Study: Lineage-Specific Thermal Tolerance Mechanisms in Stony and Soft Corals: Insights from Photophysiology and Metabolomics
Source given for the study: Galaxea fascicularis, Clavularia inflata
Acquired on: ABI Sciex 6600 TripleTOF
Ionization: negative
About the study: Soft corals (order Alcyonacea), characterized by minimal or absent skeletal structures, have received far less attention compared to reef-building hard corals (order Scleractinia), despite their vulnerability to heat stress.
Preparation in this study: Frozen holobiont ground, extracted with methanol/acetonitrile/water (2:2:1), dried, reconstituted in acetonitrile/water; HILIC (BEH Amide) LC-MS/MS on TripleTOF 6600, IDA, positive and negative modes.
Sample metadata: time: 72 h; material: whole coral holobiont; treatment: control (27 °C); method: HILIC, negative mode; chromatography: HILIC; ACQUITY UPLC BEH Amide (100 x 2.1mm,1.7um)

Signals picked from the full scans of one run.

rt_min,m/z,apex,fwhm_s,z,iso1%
3.87,510.316,1.5e4,5,1,24
3.87,645.297,3.2e3,2,1,45
3.89,508.300,1.1e4,4,1,24
3.90,386.084,1.1e4,4,1,12
3.90,681.311,5.9e3,2,1,40
3.90,757.304,3.0e3,2,-,-
3.90,231.134,2.2e3,5,-,-
3.90,299.006,2.2e3,6,-,-
3.91,597.302,1.8e4,3,1,23
3.91,332.979,4.5e3,48,-,-
3.92,548.295,1.5e4,3,1,26
3.92,169.061,7.1e3,7,-,-
3.92,828.478,6.1e3,5,1,41
3.92,274.992,2.2e3,11,-,-
3.93,482.286,4.7e3,4,1,25
3.93,585.335,2.6e3,2,-,-
3.94,236.066,5.1e3,6,-,-
3.96,571.284,1.3e4,3,-,-
3.97,711.435,3.4e3,3,1,34
3.98,705.329,1.4e4,7,1,35
3.98,765.349,2.5e3,6,1,34
3.99,401.238,1.0e4,7,1,19
3.99,703.318,3.1e3,7,-,-
4.00,195.004,3.6e3,3,-,-
4.00,557.308,2.7e3,2,-,-
4.01,151.014,4.2e3,4,-,-
4.02,249.974,1.6e4,81,-,-
4.02,259.012,1.4e4,3,-,-
4.02,460.109,3.9e3,2,-,-
4.02,215.114,3.8e3,3,-,-
4.03,240.061,1.0e4,3,-,-
4.03,288.064,2.4e3,3,-,-
4.04,488.269,3.1e4,3,1,24
4.04,231.120,2.4e4,4,1,7
4.04,712.326,1.3e4,3,1,46
4.04,124.983,1.1e4,4,-,-
4.04,294.115,1.0e4,4,-,-
4.04,215.066,6.2e3,3,-,-
4.04,472.274,4.5e3,3,-,-
4.04,343.197,4.4e3,4,-,-
4.04,486.287,4.2e3,4,-,-
4.04,176.037,4.2e3,4,-,-
4.04,739.431,3.6e3,2,-,-
4.04,431.239,3.0e3,2,-,-
4.04,167.013,2.2e3,5,-,-
4.04,527.316,2.2e3,4,-,-
4.05,228.145,2.1e4,3,1,11
4.05,594.356,1.7e4,3,1,37
4.05,424.120,1.5e4,4,1,25
4.05,371.228,9.6e3,4,1,16
4.05,421.206,9.0e3,3,1,19
4.05,211.028,7.4e3,3,-,-
4.05,203.048,7.0e3,4,1,14
4.05,337.904,5.2e3,6,-,-
4.05,168.124,5.1e3,2,-,-
4.05,357.212,4.8e3,4,-,-
4.05,210.024,4.1e3,4,-,-
4.05,428.249,3.7e3,4,-,-
4.05,217.045,3.4e3,4,-,-
4.05,177.039,2.9e3,4,-,-
4.05,188.055,2.9e3,2,-,-
4.05,442.263,2.5e3,4,-,-
4.05,339.902,2.5e3,6,-,-
4.05,191.019,2.4e3,4,-,-
4.05,613.316,2.2e3,5,-,-
4.06,657.354,2.5e4,2,1,42
4.06,147.029,6.6e3,4,-,-
4.06,630.334,5.9e3,3,1,22
4.06,458.256,2.9e3,4,-,-
4.06,390.149,2.5e3,3,-,-
4.07,76.970,4.1e3,27,-,-
4.08,220.081,2.3e3,6,-,-
4.10,283.077,1.6e4,6,1,7
4.10,256.058,6.1e3,6,1,9
4.12,431.226,2.5e3,4,-,-
4.15,401.237,2.4e3,5,-,-
4.18,283.027,3.1e3,12,1,19
4.22,236.991,7.5e3,16,1,23
4.22,344.192,6.5e3,4,-,-
4.22,713.305,4.2e3,3,1,33
4.22,347.167,2.4e3,4,-,-
4.22,318.997,2.3e3,11,-,-
4.22,501.022,2.2e3,11,-,-
4.23,284.171,2.6e4,4,1,16
4.24,332.145,2.9e3,5,-,-
4.24,299.004,2.7e3,12,1,16
4.24,322.060,2.4e3,9,-,-
4.25,374.990,2.1e4,11,-,-
4.25,256.074,1.7e4,5,1,14
4.25,332.979,5.0e3,12,-,-
4.25,274.992,2.7e3,12,-,-
4.28,301.025,7.1e3,12,-,-
4.28,595.345,3.1e3,5,1,38
4.28,241.082,2.7e3,9,1,12
4.29,359.013,3.1e4,13,1,25
4.29,343.035,1.3e4,12,1,37
4.29,372.176,5.8e3,5,1,17
4.29,375.992,2.8e3,10,-,-
4.29,302.027,2.6e3,12,-,-
4.30,317.002,8.2e3,12,-,-
4.30,373.102,7.1e3,28,1,20
4.30,446.063,2.5e3,4,1,17
4.31,174.992,1.6e4,67,-,-
4.31,288.075,1.5e4,6,1,15
4.31,272.097,1.3e4,6,1,27
4.31,212.083,3.8e3,6,-,-
4.31,430.085,3.3e3,5,1,24
4.31,517.000,2.8e3,10,1,23
4.31,303.023,2.6e3,11,1,30
4.32,218.103,1.9e4,6,1,13
4.32,159.014,5.8e3,16,-,-
4.32,246.065,3.3e3,5,1,17
4.33,113.071,1.6e4,4,1,5
4.33,444.243,5.9e3,5,1,19
4.33,357.212,5.3e3,3,1,13
4.33,74.025,4.3e3,3,-,-
4.33,143.045,3.1e3,4,-,-
4.33,170.056,2.4e3,4,-,-
4.33,126.020,2.3e3,3,-,-
4.34,458.222,6.7e3,3,1,14
4.34,147.044,3.1e3,7,-,-
4.34,304.096,2.2e3,4,-,-
4.35,164.071,3.4e4,7,1,13
4.35,180.029,4.5e3,8,-,-
4.35,283.162,2.6e3,5,-,-
4.37,995.641,2.8e4,3,1,48
4.37,518.258,1.8e4,4,1,29
4.37,1112.719,1.7e4,3,1,57
4.37,247.165,1.7e4,5,-,-
4.37,102.055,7.7e3,6,1,5
4.37,116.071,3.7e3,7,-,-
4.38,761.485,4.3e4,4,1,39
4.38,527.327,3.7e4,4,1,25
4.38,293.171,3.4e4,4,1,14
4.38,644.405,3.0e4,4,1,33
4.38,880.549,2.1e4,4,1,35
4.38,763.468,1.5e4,4,1,30
4.38,646.388,9.2e3,4,1,19
4.38,410.249,7.7e3,4,1,25
4.38,597.322,6.0e3,4,-,-
4.38,919.473,3.9e3,4,1,31
4.38,903.495,3.7e3,4,1,48
4.38,786.417,3.2e3,4,1,42
4.38,1036.548,2.2e3,4,1,57
4.39,529.306,8.6e3,5,1,17
4.39,178.071,8.3e3,6,-,-
4.39,295.150,4.3e3,5,-,-
4.39,318.103,4.1e3,6,-,-
4.39,802.394,3.6e3,5,1,29
4.39,685.316,2.9e3,5,1,31
4.39,669.338,2.3e3,5,1,36
4.39,334.079,2.2e3,6,1,13
4.40,598.348,4.5e3,3,-,-
4.40,552.259,3.0e3,5,1,28
4.40,334.082,2.7e3,6,1,11
4.40,568.237,2.4e3,6,1,27
4.40,513.301,2.2e3,4,-,-
4.41,297.192,8.6e3,4,-,-
4.41,215.102,2.9e3,6,-,-
4.42,387.223,1.4e4,4,1,19
4.42,240.062,1.3e4,9,1,14
4.42,351.176,1.2e4,4,1,15
4.42,428.248,7.0e3,6,1,21
4.42,319.108,5.4e3,4,-,-
4.42,220.081,4.9e3,8,-,-
4.42,715.395,4.2e3,4,1,34
4.42,242.113,3.3e3,6,-,-
4.43,399.223,3.2e3,5,-,-
4.43,119.034,2.3e3,9,-,-
4.44,211.029,1.9e4,9,1,9
4.44,231.097,9.6e3,4,1,11
4.44,411.234,7.4e3,4,-,-
4.44,226.080,7.2e3,4,1,11
4.44,305.017,6.9e3,5,1,11
4.44,515.158,5.2e3,6,1,22
4.44,177.039,3.7e3,8,-,-
4.44,516.256,2.9e3,4,1,27
4.44,385.160,2.8e3,4,-,-
4.44,298.177,2.4e3,4,-,-
4.46,253.058,1.3e4,4,1,9
4.46,455.138,4.9e3,6,1,17
4.46,226.048,4.6e3,4,-,-
4.46,147.029,4.1e3,6,-,-
4.46,414.234,4.0e3,5,1,24
4.46,515.278,3.7e3,6,-,-
4.46,514.248,3.6e3,4,-,-
4.46,187.072,3.3e3,5,-,-
4.46,430.085,3.0e3,6,1,26
4.46,626.348,2.7e3,4,1,48
4.46,310.175,2.4e3,3,-,-
4.46,185.056,2.4e3,4,-,-
4.46,471.242,2.4e3,4,-,-
4.46,161.042,2.3e3,4,-,-
4.46,525.300,2.2e3,3,1,37
4.47,345.034,6.2e3,14,1,29
4.47,146.045,3.4e3,4,-,-
4.48,236.991,7.7e3,26,-,-
4.48,344.037,7.2e3,13,-,-
4.48,173.012,6.1e3,22,-,-
4.48,256.058,4.7e3,4,-,-
4.48,314.145,4.2e3,3,-,-
4.48,458.260,3.6e3,9,1,21
4.48,501.023,3.4e3,13,1,34
4.48,378.990,2.5e3,3,-,-
4.48,246.064,2.4e3,7,-,-
4.49,359.013,4.4e4,15,1,25
4.49,374.990,2.9e4,15,1,14
4.49,343.035,1.8e4,14,-,-
4.49,301.025,9.6e3,19,-,-
4.49,220.995,8.0e3,24,-,-
4.49,157.034,4.1e3,21,-,-
4.49,303.023,3.1e3,15,-,-
4.49,299.004,3.0e3,15,1,16
4.50,317.002,1.1e4,18,1,23
4.50,283.076,3.8e3,3,1,23
4.50,60.017,3.3e3,169,-,-
4.50,474.990,2.4e3,11,1,21
4.51,259.013,4.8e3,13,-,-
4.51,517.000,4.1e3,13,1,37
4.51,302.026,3.5e3,14,-,-
4.52,332.979,7.2e3,17,-,-
4.52,139.025,4.0e3,6,-,-
4.53,182.031,6.3e3,6,1,5
4.53,189.102,5.0e3,4,1,11
4.53,365.119,4.1e3,5,1,27
4.54,61.989,2.5e4,52,-,-
4.54,187.108,4.8e3,4,-,-
4.54,274.992,3.8e3,17,-,-
4.54,381.095,2.9e3,3,-,-
4.54,273.118,2.6e3,4,-,-
4.55,174.992,2.1e4,36,-,-
4.55,309.111,1.9e4,4,1,11
4.55,402.089,6.6e3,7,-,-
4.56,405.175,3.8e3,4,1,20
4.57,815.424,8.2e3,3,1,38
4.57,875.444,6.6e3,3,-,-
4.60,159.014,7.2e3,62,-,-
4.60,277.092,5.6e3,4,-,-
4.60,691.328,5.4e3,4,1,43
4.60,290.969,2.4e3,19,-,-
4.65,413.102,5.5e3,8,-,-
4.65,148.043,2.2e3,13,-,-
4.66,395.092,2.5e3,6,-,-
4.67,787.392,3.7e3,3,1,28
4.67,847.410,2.4e3,3,-,-
4.68,236.007,4.0e3,3,-,-
4.68,238.992,3.3e3,5,-,-
4.68,505.130,2.9e3,3,-,-
4.68,487.122,2.2e3,3,-,-
4.69,331.023,5.6e3,3,-,-
4.69,309.042,4.5e3,3,-,-
4.69,185.021,4.3e3,4,-,-
4.69,251.985,3.5e3,4,-,-
4.69,494.116,3.5e3,4,-,-
4.69,335.061,3.2e3,12,-,-
4.71,529.297,3.4e3,4,1,34
4.71,342.067,2.9e3,4,-,-
4.71,79.957,2.4e3,5,-,-
4.72,176.000,6.4e3,4,-,-
4.72,385.104,3.9e3,4,1,17
4.72,215.066,3.3e3,4,-,-
4.72,260.022,2.8e3,4,-,-
4.73,124.007,1.6e4,4,-,-
4.73,558.346,8.9e3,3,-,-
4.73,255.145,5.6e3,4,-,-
4.73,228.134,3.5e3,4,-,-
4.74,128.035,2.6e4,3,1,5
4.74,189.040,6.6e3,3,-,-
4.74,308.096,3.8e3,3,-,-
4.75,586.317,1.1e4,4,-,-
4.76,181.071,4.9e3,7,-,-
4.76,193.034,3.4e3,9,-,-
4.77,369.118,7.7e3,6,1,16
4.77,158.044,4.2e3,3,-,-
4.77,242.050,4.0e3,13,-,-
4.77,1185.660,2.9e3,3,1,65
4.78,367.104,2.2e4,8,1,23
4.78,366.106,5.6e3,8,-,-
4.78,663.270,5.2e3,4,1,35
4.78,283.027,4.8e3,30,-,-
4.78,568.305,2.2e3,6,-,-
4.79,218.102,4.3e3,5,-,-
4.79,206.048,4.2e3,3,-,-
4.79,175.023,2.7e3,8,-,-
4.80,211.059,4.4e3,58,-,-
4.80,515.280,4.0e3,3,-,-
4.81,295.059,3.9e4,4,1,9
4.81,271.140,3.4e3,3,-,-
4.84,680.315,3.4e3,4,1,34
4.85,210.087,6.8e3,4,1,7
4.85,215.031,5.5e3,5,-,-
4.85,289.069,4.6e3,5,-,-
4.85,245.113,4.3e3,4,-,-
4.86,313.112,6.6e3,7,1,9
4.86,441.139,6.2e3,4,1,13
4.86,351.077,4.2e3,5,-,-
4.86,237.090,4.0e3,3,-,-
4.87,253.092,2.2e4,7,1,9
4.87,179.055,1.4e4,14,-,-
4.87,316.087,4.7e3,8,-,-
4.87,288.118,2.4e3,4,1,22
4.87,278.980,2.3e3,5,-,-
4.89,116.071,1.6e4,7,1,4
4.89,265.146,1.4e4,47,1,12
4.89,755.387,4.0e3,3,1,39
4.89,180.065,3.8e3,11,-,-
4.89,416.212,3.7e3,9,1,13
4.89,446.093,3.3e3,4,-,-
4.89,368.107,3.1e3,4,-,-
4.89,567.383,2.5e3,4,1,41
4.89,375.186,2.2e3,8,-,-
4.90,139.033,3.8e3,4,1,9
4.90,183.022,2.9e3,5,-,-
4.91,242.094,2.5e3,4,-,-
4.92,556.306,2.7e3,4,-,-
4.92,358.195,2.6e3,3,-,-
4.93,132.981,2.4e3,52,-,-
4.94,667.135,2.7e4,4,1,23
4.94,367.025,1.6e4,4,1,12
4.94,581.245,3.4e3,3,1,25
4.94,400.216,2.8e3,4,1,18
4.97,119.034,9.2e3,4,-,-
4.97,247.062,6.2e3,3,1,8
4.97,223.007,3.7e3,4,-,-
4.98,295.117,3.0e4,5,1,17
4.98,367.137,7.9e3,5,1,16
4.98,251.127,4.2e3,5,-,-
4.98,345.175,3.4e3,5,-,-
4.98,430.228,3.3e3,4,-,-
4.98,406.194,2.5e3,5,-,-
4.99,429.133,3.0e4,5,1,18
4.99,405.195,8.4e3,4,1,32
4.99,298.139,8.0e3,3,1,9
4.99,402.113,2.9e3,5,-,-
4.99,487.248,2.9e3,4,1,24
5.00,456.291,7.0e3,5,1,17
5.00,173.055,2.3e3,4,-,-
5.03,116.929,5.8e3,49,-,-
5.03,331.087,4.1e3,6,-,-
5.04,449.200,4.5e3,4,-,-
5.05,372.210,4.3e3,4,-,-
5.05,548.253,2.3e3,4,-,-
5.07,612.367,1.9e4,5,-,-
5.07,353.988,1.3e4,4,1,13
5.07,194.905,5.5e3,21,-,-
5.07,515.280,4.7e3,3,1,30
5.07,244.092,3.9e3,3,-,-
5.07,648.344,3.9e3,4,1,24
5.07,642.413,2.2e3,4,1,31
5.08,675.365,3.2e4,4,1,37
5.08,373.102,7.5e3,42,-,-
5.08,157.097,5.4e3,10,-,-
5.08,272.069,5.2e3,3,1,11
5.08,629.332,4.9e3,2,1,20
5.08,525.199,2.4e3,2,-,-
5.08,878.520,2.2e3,4,1,56
5.09,613.355,3.8e4,4,1,31
5.10,624.194,1.6e4,4,1,31
5.11,487.250,4.6e3,5,1,22
5.11,274.103,2.5e3,3,-,-
5.11,460.237,2.2e3,4,-,-
5.12,304.032,1.0e4,4,1,8
5.12,642.178,2.8e3,2,1,26
5.14,679.302,1.3e4,4,1,33
5.14,813.407,2.9e3,3,1,40
5.15,468.107,3.3e3,4,-,-
5.16,245.149,5.3e3,4,1,9
5.16,200.092,2.5e3,4,-,-
5.16,446.221,2.2e3,6,-,-
5.17,500.269,2.6e3,4,-,-
5.18,316.087,8.1e3,4,1,7
5.18,514.260,6.2e3,2,1,25
5.18,313.112,4.1e3,6,-,-
5.18,330.140,3.9e3,4,-,-
5.18,443.249,3.6e3,5,1,19
5.18,668.315,2.9e3,5,1,55
5.18,517.259,2.3e3,7,-,-
5.18,154.946,2.2e3,21,-,-
5.19,253.092,3.3e4,6,1,9
5.19,476.233,1.1e4,4,1,24
5.19,691.356,2.5e3,4,1,37
5.19,289.068,2.3e3,5,-,-
5.19,628.364,2.3e3,4,1,34
5.20,167.020,5.1e3,4,-,-
5.20,114.935,4.0e3,91,-,-
5.22,353.010,1.0e4,3,1,15
5.22,251.128,7.9e3,9,1,11
5.22,337.903,6.7e3,31,-,-
5.22,172.957,2.3e3,22,-,-
5.24,491.135,1.3e4,6,1,15
5.25,428.139,4.7e3,5,-,-
5.25,256.092,3.7e3,3,-,-
5.25,344.181,3.7e3,4,-,-
5.25,402.196,2.9e3,6,1,22
5.27,284.124,5.2e3,2,1,19
5.27,429.231,4.0e3,4,-,-
5.27,358.197,3.0e3,3,-,-
5.27,430.229,2.3e3,4,-,-
5.29,506.226,2.5e3,3,-,-
5.30,415.120,1.5e4,4,1,15
